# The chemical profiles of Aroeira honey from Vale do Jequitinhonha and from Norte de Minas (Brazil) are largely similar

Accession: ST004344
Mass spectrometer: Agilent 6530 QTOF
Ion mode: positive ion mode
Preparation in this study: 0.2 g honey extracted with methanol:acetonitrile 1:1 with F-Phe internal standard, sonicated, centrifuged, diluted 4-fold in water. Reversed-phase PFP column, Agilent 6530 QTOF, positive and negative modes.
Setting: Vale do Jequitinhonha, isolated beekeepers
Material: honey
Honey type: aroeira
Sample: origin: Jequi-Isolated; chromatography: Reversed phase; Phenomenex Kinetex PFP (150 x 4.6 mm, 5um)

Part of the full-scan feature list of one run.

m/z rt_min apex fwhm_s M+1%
345.116 11.98 9.7e3 3 -
220.106 11.98 9.2e3 4 24
347.078 12.01 7.3e3 31 -
333.099 12.01 8.2e4 51 20
377.107 12.03 6.8e3 4 -
141.958 12.06 1.9e4 8 9
323.139 12.06 6.4e3 6 -
308.089 12.08 3.1e4 5 21
211.094 12.08 7.3e3 5 -
267.062 12.09 2.1e4 5 16
279.159 12.10 2.2e4 4 16
149.023 12.11 4.4e4 3 8
301.141 12.11 3.6e4 4 16
922.010 12.11 1.7e4 4 22
265.069 12.12 8.3e3 6 -
333.104 12.12 3.3e4 6 19
243.087 12.12 1.5e4 5 -
122.096 12.12 1.3e4 6 -
128.951 12.14 9.4e3 3 -
